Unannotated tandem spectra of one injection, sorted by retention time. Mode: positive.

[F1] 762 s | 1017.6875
331.1233=10
347.2075=11
349.1263=23
367.1343=13
957.6591=17
1013.7034=19
1014.7218=68
1015.5496=10
1015.7208=64
1017.6871=100

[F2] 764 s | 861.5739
146.1187=17
147.1193=17
577.3079=16
581.3071=57
689.4289=26
801.5457=16
858.6148=31
858.6907=16
859.6062=66
861.5693=100

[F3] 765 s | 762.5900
260.1268=10
262.1435=12
494.3421=16
538.3420=11
650.4590=16
651.4642=13
759.5670=24
760.5746=14
760.6148=11
762.5859=100

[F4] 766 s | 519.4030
125.1004=4
161.1312=4
237.1464=15
238.1460=5
477.3673=2
508.0354=3
517.3673=15
517.4681=3
517.5107=5
519.4013=100

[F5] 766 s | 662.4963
308.1776=5
336.1775=9
337.1665=9
420.3100=17
438.2439=8
478.3147=6
550.3692=21
551.3785=10
659.4586=8
662.4949=100

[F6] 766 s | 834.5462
231.1024=11
259.0975=12
277.1060=21
295.1177=31
334.1648=21
773.5141=12
830.5739=65
831.5805=100
832.5896=46
834.5440=43

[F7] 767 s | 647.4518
190.1230=10
193.0472=9
211.0606=9
229.0715=5
286.1454=11
304.1518=7
423.1987=6
535.3240=16
536.3298=9
647.4498=100

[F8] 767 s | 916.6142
332.1805=7
333.0975=7
351.1073=16
360.1813=14
378.1913=7
856.5901=9
857.5976=11
912.6592=8
914.5972=51
916.6116=100

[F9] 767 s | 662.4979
224.0501=6
336.1800=6
337.1596=7
420.3094=19
421.3090=6
438.2459=11
550.3722=32
551.3779=9
660.4360=5
662.4978=100

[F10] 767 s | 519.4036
237.1461=7
238.1553=3
477.3612=4
507.0456=5
517.3686=10
517.4337=5
519.4002=100

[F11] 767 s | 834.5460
249.1112=16
259.1004=12
277.1070=26
295.1182=52
296.1207=12
334.1644=16
830.5734=64
831.5842=100
832.5865=47
834.5437=57

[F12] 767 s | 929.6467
461.3077=12
564.3758=9
608.2543=9
758.4867=8
869.6179=12
870.6199=12
871.6402=9
926.6703=17
927.6700=12
929.6471=100

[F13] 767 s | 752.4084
279.0784=3
631.4224=3
693.3492=5
709.3815=100
710.3849=55
711.3801=63
712.3851=28
713.3856=9
749.5102=9
750.5261=7

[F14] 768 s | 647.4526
190.1232=2
211.0606=3
245.1195=2
286.1437=3
423.1975=7
461.2464=2
479.2626=2
535.3235=20
536.3279=8
647.4500=100

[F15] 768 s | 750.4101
352.1783=3
693.3500=8
696.3650=2
709.3798=100
710.3827=49
711.3802=55
712.3815=17
713.3794=4
747.5063=3
748.5145=4

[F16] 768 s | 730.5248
233.0802=27
239.0901=25
251.0934=25
279.0853=71
391.2822=49
673.4615=26
727.5030=31
728.0094=25
728.5092=23
730.5213=100

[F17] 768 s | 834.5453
277.1078=25
278.1162=11
295.1181=50
296.1191=17
334.1654=14
719.4713=12
830.5740=54
831.5828=100
832.5913=47
834.5452=41

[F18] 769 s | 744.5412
118.1221=12
518.2689=13
520.2944=15
572.3867=15
632.4130=20
633.4071=20
684.5226=12
709.3766=92
742.5175=61
744.5367=100

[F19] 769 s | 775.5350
149.1302=6
243.1893=7
287.0868=8
663.4164=12
771.7202=7
773.4101=8
773.5057=14
773.5948=15
773.6594=7
775.5300=100

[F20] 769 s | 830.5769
277.1059=10
295.1181=23
316.1539=9
334.1658=14
658.4300=8
768.5384=8
770.5544=19
771.5610=7
828.5591=45
830.5749=100

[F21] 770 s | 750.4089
251.0936=3
693.3466=5
695.3557=3
709.3814=100
710.3857=48
711.3813=57
712.3832=19
713.3853=5
747.5027=5
748.5110=6

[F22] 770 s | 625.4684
161.0605=22
163.0736=25
181.0494=62
207.0648=53
213.0750=42
235.0572=37
253.0704=100
309.1334=66
327.1398=30
383.2042=34

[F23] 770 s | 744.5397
205.0852=19
233.0800=12
251.0914=38
463.2213=9
630.3939=16
632.4119=24
633.4186=11
709.3807=76
742.5254=78
744.5383=100

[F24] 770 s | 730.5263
193.0903=17
279.0840=34
391.2823=43
392.2797=20
477.3205=17
674.4580=19
727.5098=25
728.0035=32
728.5099=21
730.5218=100

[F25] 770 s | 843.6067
217.1035=16
278.1537=10
323.1621=12
425.1795=11
671.4604=13
672.4597=13
783.5871=38
784.5808=10
841.6093=10
843.6078=100

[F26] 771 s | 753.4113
693.3494=6
694.3523=6
695.3512=3
709.3809=98
710.3849=67
711.3817=100
712.3828=47
713.3870=11
749.5131=7
750.5114=4

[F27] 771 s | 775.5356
146.1175=12
473.0783=7
551.2789=8
552.2905=8
663.4121=27
664.4094=11
772.5642=9
773.5210=8
773.6056=14
775.5320=100

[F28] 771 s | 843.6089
122.0971=15
217.1072=18
323.1599=9
649.4781=9
671.4587=9
762.5999=9
783.5854=25
784.5863=11
785.5952=11
843.6068=100

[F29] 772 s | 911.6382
293.1746=17
323.1083=13
387.2296=20
388.2395=14
397.2116=14
415.2259=18
416.2266=14
572.3891=16
909.6502=19
911.6345=100

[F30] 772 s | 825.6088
288.1593=30
316.1562=49
332.1476=27
334.1658=94
352.1763=46
598.4091=27
658.4319=39
768.5421=30
770.5536=100
825.5995=67

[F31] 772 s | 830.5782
277.1071=6
288.1609=8
295.1183=9
306.1671=5
334.1637=14
658.4355=7
770.5532=14
771.5602=7
828.5591=15
830.5754=100

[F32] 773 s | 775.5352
291.1950=5
551.2764=5
663.4090=16
664.4124=15
771.5688=8
773.3578=6
773.5650=5
773.6046=6
773.6855=4
775.5343=100

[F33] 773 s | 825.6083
242.1525=31
288.1582=46
306.1682=34
334.1665=100
656.4139=29
718.4434=27
719.4728=31
768.5366=32
770.5521=95
825.5977=86

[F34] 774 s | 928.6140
326.1743=12
344.1859=9
345.1877=9
372.1804=22
390.1909=25
756.4625=8
868.5892=15
869.6122=10
926.6618=23
928.6121=100

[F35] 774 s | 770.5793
146.1176=76
251.0917=44
263.0923=30
279.0833=26
307.0802=49
533.2717=35
623.4162=35
663.4060=46
768.6302=34
770.5781=100

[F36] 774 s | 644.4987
149.0596=59
195.0638=56
211.0604=33
213.0751=100
363.1849=42
365.1912=35
391.2799=52
423.1983=67
535.3225=100
589.4425=67

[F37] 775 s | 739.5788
205.0833=30
251.0921=65
269.1024=100
308.1505=59
381.2278=32
553.3751=32
572.3954=41
630.3978=37
632.4149=36
684.5123=52

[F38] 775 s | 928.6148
326.1724=6
344.1849=9
354.1703=6
372.1806=14
390.1913=8
391.1964=6
868.5892=11
869.6028=8
926.6666=11
928.6123=100

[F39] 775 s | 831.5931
259.0969=6
277.1071=13
295.1169=15
334.1646=10
719.4659=10
720.4748=5
770.5515=9
828.5558=12
829.5731=10
831.5931=100

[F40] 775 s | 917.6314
305.1060=20
311.1160=24
351.1086=18
625.2218=12
640.3156=11
857.6110=18
914.5970=13
914.6705=12
915.6222=44
917.6302=100

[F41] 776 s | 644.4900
211.0584=70
363.1764=47
390.2465=48
423.1978=34
474.2967=44
475.3001=54
535.3223=100
536.3261=45
642.4839=40
644.4841=40

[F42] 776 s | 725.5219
205.0851=16
208.1357=17
233.0818=24
251.0914=49
269.1028=100
270.1046=24
293.1699=22
308.1482=23
311.1134=13
381.2257=22

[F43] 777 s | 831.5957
277.1089=8
295.1181=9
658.4277=4
719.4701=18
720.4706=6
770.5493=8
771.5602=5
828.5579=11
829.5828=11
831.5909=100

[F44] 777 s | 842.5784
122.0951=16
272.1675=11
318.1701=11
328.1582=9
346.1620=24
351.1136=8
364.1750=9
782.5461=14
783.5684=9
842.5732=100

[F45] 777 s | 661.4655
105.0711=14
251.0937=18
269.1006=39
308.1466=14
437.2150=20
549.3421=28
658.5091=21
659.4644=19
659.4993=22
661.4637=100

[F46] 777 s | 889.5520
551.2287=59
592.2625=26
608.2654=32
609.2722=31
610.2508=44
611.2523=91
612.2518=35
886.5501=44
887.5625=43
889.5546=100

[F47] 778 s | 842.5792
122.0962=7
300.1593=12
318.1704=9
319.1715=7
346.1640=26
347.1677=7
364.1752=12
670.4274=10
782.5519=21
842.5743=100

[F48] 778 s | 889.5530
551.2271=45
591.2592=26
592.2626=30
593.2705=27
609.2675=33
611.2524=62
612.2490=45
886.5541=37
887.5668=65
889.5549=100

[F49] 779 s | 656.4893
151.0734=31
179.0679=59
207.0652=37
225.0763=96
437.2174=81
467.3348=59
544.3592=45
545.3600=27
549.3398=100
656.4860=42

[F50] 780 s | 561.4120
107.0888=5
138.0968=6
193.0541=7
337.1527=5
449.2880=6
559.3755=24
559.4527=10
559.5138=8
559.5943=9
561.4117=100

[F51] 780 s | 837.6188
300.1597=74
318.1699=49
328.1530=37
346.1646=100
347.1668=32
364.1748=46
670.4231=46
782.5518=85
783.5604=32
834.6060=35

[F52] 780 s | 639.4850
151.0757=22
179.0712=18
197.0817=27
207.0645=14
225.0761=100
226.0780=11
337.1995=10
467.3339=15
468.3374=8
636.6194=7

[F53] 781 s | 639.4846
151.0760=13
179.0702=22
197.0808=19
207.0643=13
225.0747=100
226.0774=14
243.0864=9
337.2014=9
355.2126=12
467.3353=23

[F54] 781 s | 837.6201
282.1471=16
300.1587=42
318.1684=37
328.1537=24
346.1641=100
364.1764=35
670.4257=28
730.4489=16
782.5537=47
834.6033=17

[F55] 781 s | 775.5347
137.1048=10
146.1166=29
477.3227=10
497.3016=14
551.2782=12
664.4216=10
771.5774=10
772.5027=16
773.5950=58
775.5298=100

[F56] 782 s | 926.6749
122.0949=28
305.1021=30
323.1169=41
326.1732=20
372.1800=43
565.2439=26
869.6148=37
870.6129=22
871.6253=21
926.6669=100

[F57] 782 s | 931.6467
305.1027=15
565.2426=18
593.2703=17
606.2507=16
653.2953=20
885.5605=15
928.6135=39
928.6757=48
929.6423=84
931.6379=100

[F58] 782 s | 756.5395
118.1211=7
122.0966=10
320.1489=11
644.4127=6
696.5186=4
711.3810=6
712.3782=5
713.3883=7
754.5728=7
756.5370=100

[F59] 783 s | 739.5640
225.0764=25
251.0915=31
262.1478=26
355.2100=30
391.2816=27
467.3313=39
575.4274=51
576.4311=50
737.4964=39
739.5613=100

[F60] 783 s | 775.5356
136.1137=19
146.1154=16
238.0648=9
291.1953=11
497.3074=17
498.3210=12
520.2968=12
663.4527=10
773.5881=60
775.5296=100

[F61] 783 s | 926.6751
305.1014=23
323.1100=57
565.2499=50
593.2716=46
594.2739=23
653.2925=40
869.6176=38
870.6163=24
871.6181=54
926.6697=100

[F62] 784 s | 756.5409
256.1341=7
302.1411=11
320.1505=34
321.1545=8
472.2670=7
584.3934=18
644.4114=11
696.5170=13
697.5186=7
756.5385=100

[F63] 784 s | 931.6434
305.1011=20
323.1129=22
565.2404=25
593.2765=16
594.2736=24
653.2989=16
928.6116=17
928.6812=61
929.6492=72
931.6492=100

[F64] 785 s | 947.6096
359.1150=16
378.1278=14
388.1732=15
887.5826=22
943.7098=20
944.6387=52
944.7254=16
945.6413=41
945.7330=16
947.6068=100

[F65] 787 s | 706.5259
336.2150=24
362.1966=11
382.2233=11
438.2821=13
448.3447=13
549.3986=11
550.4064=13
594.4058=21
704.5328=11
706.5251=100

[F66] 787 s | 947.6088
146.1172=27
337.1304=13
359.1100=11
377.1202=19
775.4507=13
887.5893=19
888.5808=11
944.6411=31
945.6430=26
947.6023=100

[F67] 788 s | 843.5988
300.1554=22
346.1682=21
503.2437=16
504.2466=21
565.2440=21
730.4559=14
782.5511=19
783.5838=36
784.5906=14
843.5995=100

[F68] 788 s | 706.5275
336.2168=18
380.2091=11
382.2393=13
436.2691=11
550.4078=19
551.4115=12
594.4025=15
703.5076=14
704.5068=12
706.5259=100

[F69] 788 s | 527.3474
415.2164=8
417.2283=4
455.2473=4
456.2588=14
457.2643=7
524.3480=5
525.2345=5
525.2861=9
525.6163=4
527.3456=100

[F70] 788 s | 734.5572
256.1364=33
274.1441=21
320.1480=100
321.1505=18
338.1598=13
432.2762=12
450.2847=28
562.4155=27
575.4346=40
731.5707=17

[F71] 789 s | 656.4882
207.0635=23
225.0746=52
432.2380=14
467.3451=18
489.3209=12
544.3598=20
545.3588=12
549.3376=16
601.4421=11
656.4848=100

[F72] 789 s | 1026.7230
309.1460=7
389.1302=6
400.1779=10
418.1821=37
420.9936=7
966.6954=15
967.6996=12
1022.7610=7
1023.7693=8
1026.7196=100

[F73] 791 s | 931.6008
323.1125=26
503.2425=26
565.2448=40
566.2485=19
593.2745=31
607.2533=30
653.2960=33
928.6788=32
929.6831=21
931.5972=100

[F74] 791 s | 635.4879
133.0604=6
225.0793=6
282.1328=4
353.2294=15
355.2124=12
593.4302=5
632.5273=4
633.4299=7
633.5494=4
635.4857=100

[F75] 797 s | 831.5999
221.0854=5
249.0725=11
267.0871=10
285.1018=7
490.3242=7
607.3393=7
719.4700=22
720.4695=6
829.5891=9
831.5945=100

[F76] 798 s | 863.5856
247.0932=11
305.1050=11
311.1125=30
351.1063=13
352.1183=11
801.5491=14
803.5734=15
861.5684=98
861.6547=16
863.5833=100

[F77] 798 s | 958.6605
146.1158=12
303.1205=11
349.1289=30
388.1739=9
406.1852=10
898.6396=13
901.6003=13
902.6069=7
956.6388=26
958.6592=100

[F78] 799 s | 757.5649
147.0673=15
299.0658=14
302.1364=14
431.2490=16
432.2314=17
515.3918=31
645.4440=20
647.4478=11
696.5264=15
757.5665=100

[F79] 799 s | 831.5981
249.0790=8
267.0840=4
282.0504=4
285.0981=6
355.0722=7
549.3458=4
607.3470=5
719.4727=17
720.4747=6
831.5962=100

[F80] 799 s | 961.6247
303.1223=19
321.1279=12
331.1165=17
349.1281=25
367.1436=26
901.6024=10
902.6089=13
958.6587=79
959.6688=74
961.6248=100

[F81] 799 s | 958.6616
303.1181=16
349.1292=36
367.1406=8
406.1879=15
849.4886=8
898.6331=9
901.6063=10
902.6025=7
956.6414=24
958.6564=100

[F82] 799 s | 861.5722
293.1019=15
293.1747=11
309.1002=14
311.1133=34
333.0973=11
351.1104=14
803.5610=12
858.6135=14
859.6042=23
861.5721=100

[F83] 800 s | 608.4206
283.2660=5
488.5258=6
605.4288=19
605.5002=4
605.5927=8
606.6843=4
608.4202=100

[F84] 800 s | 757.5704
299.0580=5
302.1427=5
431.2503=6
432.2372=6
515.3831=8
516.3873=8
545.3651=6
645.4473=17
646.4476=5
757.5709=100

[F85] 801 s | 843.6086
279.0855=11
281.0934=9
305.1483=9
503.2454=11
565.2427=14
733.4852=13
762.6013=12
783.5844=16
784.5825=9
843.6078=100

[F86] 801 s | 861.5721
293.1005=22
311.1124=27
335.2216=22
581.3087=23
801.5541=16
802.5430=20
803.5781=17
858.5981=32
859.6021=51
861.5701=100

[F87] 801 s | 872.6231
259.0954=12
323.1102=31
420.2033=19
462.2073=15
760.4937=11
812.5995=12
813.5971=12
869.7211=12
870.6068=56
872.6187=100

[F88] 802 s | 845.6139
279.0894=9
565.2452=13
733.4814=13
734.4972=10
761.5999=7
783.5836=16
784.5852=8
842.6450=11
843.6053=62
845.6121=100

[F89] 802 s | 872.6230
118.1237=8
323.1143=28
420.2043=9
704.4818=10
763.4564=11
812.5980=10
813.6144=17
815.5598=10
870.6066=37
872.6221=100

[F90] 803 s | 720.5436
234.1476=16
260.1291=17
306.1273=13
340.1752=12
346.2726=20
392.2809=24
452.2997=29
453.3079=24
608.4141=12
720.5377=100

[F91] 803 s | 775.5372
239.0897=4
267.0873=13
268.0893=4
285.0984=4
533.2784=3
663.4056=11
664.4119=5
665.4083=7
773.5963=4
775.5358=100

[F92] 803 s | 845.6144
279.0836=7
604.4592=7
733.4828=9
734.4971=9
735.5165=10
783.5840=7
784.5918=8
842.6465=13
843.6060=67
845.6107=100

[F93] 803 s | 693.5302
353.2233=4
411.2687=9
412.2794=4
652.4769=3
689.5166=3
690.4724=3
690.5312=5
691.3896=3
691.4609=13
693.5283=100

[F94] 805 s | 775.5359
221.0818=9
267.0865=18
268.0919=5
285.0956=14
663.4031=17
664.4111=6
665.4210=6
717.5212=9
773.5923=4
775.5336=100

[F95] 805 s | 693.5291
354.2254=3
411.2691=10
412.2699=2
667.8895=3
690.5015=4
690.6419=3
691.4589=12
691.5826=4
691.6296=3
693.5269=100

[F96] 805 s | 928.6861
323.1136=40
521.2554=41
565.2454=100
566.2872=48
593.2754=82
607.2527=67
653.2925=58
654.3021=40
926.6739=42
928.6843=91

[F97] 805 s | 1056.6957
146.1182=14
352.1912=9
378.1233=11
444.2127=19
445.2112=9
996.6657=11
998.7015=9
999.6872=8
1054.7288=9
1056.6978=100

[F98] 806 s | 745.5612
511.2561=8
521.3085=20
522.3043=8
586.7868=8
633.4427=28
634.4531=11
635.4393=8
742.5505=13
743.5802=41
745.5593=100

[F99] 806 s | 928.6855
323.1148=32
521.2527=42
565.2450=100
566.2839=39
593.2748=88
594.2786=46
606.2431=40
607.2558=53
653.2950=73
928.6799=53

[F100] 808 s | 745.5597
391.1741=6
467.3703=6
521.3093=11
522.3141=7
633.4326=28
634.4305=11
709.3873=4
742.5359=5
743.5854=10
745.5596=100

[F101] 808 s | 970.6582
351.1077=9
400.1765=21
418.1919=19
447.2546=9
850.6249=12
910.6325=13
966.6714=9
967.6902=9
968.7023=10
970.6608=100

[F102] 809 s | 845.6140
207.1018=5
235.0973=7
279.0867=12
673.4609=9
733.4910=8
734.4927=7
785.5905=10
842.6480=18
843.6197=15
845.6136=100

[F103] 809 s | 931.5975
323.1100=18
521.2515=19
565.2443=34
566.2547=18
593.2764=37
607.2545=40
608.2589=20
653.2970=18
928.6840=26
931.5980=100

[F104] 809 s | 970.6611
146.1185=9
400.1736=10
418.1865=10
858.5295=8
910.6415=10
911.6440=8
966.6703=8
967.7825=7
968.6894=10
970.6580=100

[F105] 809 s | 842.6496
207.1043=16
235.0979=17
279.0860=58
297.0968=24
673.4581=17
733.4886=38
783.5827=18
785.5896=28
840.6319=24
842.6467=100

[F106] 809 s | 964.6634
146.1174=21
303.1214=9
349.1278=25
418.1821=31
592.3564=24
593.3605=13
910.6370=10
961.6186=21
962.6342=28
964.6611=100

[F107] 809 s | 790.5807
247.8175=6
323.1106=14
505.2742=7
548.3890=14
678.4539=17
786.5714=8
787.6032=9
788.5626=7
788.6150=6
790.5807=100

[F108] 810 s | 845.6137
235.0974=5
279.0864=15
297.0990=5
673.4639=5
733.4876=9
785.5895=8
786.5936=6
842.6490=13
843.6506=7
845.6127=100

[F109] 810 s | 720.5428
278.1390=11
324.1476=18
384.1672=8
436.2705=11
452.3026=9
496.2916=24
497.2897=9
608.4155=25
609.4231=12
720.5424=100

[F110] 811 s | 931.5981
323.1131=16
503.2458=15
565.2465=28
566.2521=16
593.2761=32
594.2821=13
607.2570=29
653.2968=22
654.2997=17
931.5981=100

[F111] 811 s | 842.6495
207.1007=47
235.0966=31
261.0745=20
279.0862=80
297.0984=34
673.4641=33
733.4845=52
785.5905=50
786.5927=18
842.6483=100

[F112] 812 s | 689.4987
149.0594=8
353.1258=15
465.2492=18
577.3734=20
578.3743=16
685.5342=10
686.4781=8
686.5457=8
687.5135=57
689.4964=100

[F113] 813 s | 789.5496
207.1029=6
235.0940=6
279.0867=9
505.2774=6
548.3935=6
677.4244=17
678.4382=13
786.5795=24
787.5902=12
789.5482=100

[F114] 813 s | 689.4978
353.1264=5
465.2466=16
466.2510=9
521.3088=4
577.3707=22
578.3670=10
579.3837=5
685.5425=8
687.5201=15
689.4969=100

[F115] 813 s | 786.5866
235.0971=26
279.0875=45
348.1797=14
565.2935=21
674.4600=32
677.4240=33
678.4378=33
729.5306=25
784.5693=32
786.5864=100

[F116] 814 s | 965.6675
146.1161=97
326.1776=53
400.1724=72
418.1855=70
592.3587=77
910.6394=100
961.6203=69
962.6689=51
963.6556=54
965.6794=95

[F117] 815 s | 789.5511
235.0959=6
279.0856=12
565.3000=5
674.4604=5
677.4203=11
729.5280=8
730.5315=6
786.5844=19
787.5883=22
789.5480=100

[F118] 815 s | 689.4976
447.2376=4
465.2443=12
466.2505=10
577.3707=21
578.3748=7
580.3895=4
686.4905=4
686.5347=7
687.5259=8
689.4943=100

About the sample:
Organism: Cyanobacteria
Acquired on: maXis
Preparation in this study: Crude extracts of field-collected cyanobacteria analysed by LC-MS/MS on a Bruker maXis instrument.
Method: maXis LC-MS/MS
Material: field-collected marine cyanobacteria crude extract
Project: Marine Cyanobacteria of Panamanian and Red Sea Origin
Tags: cyanobacteria
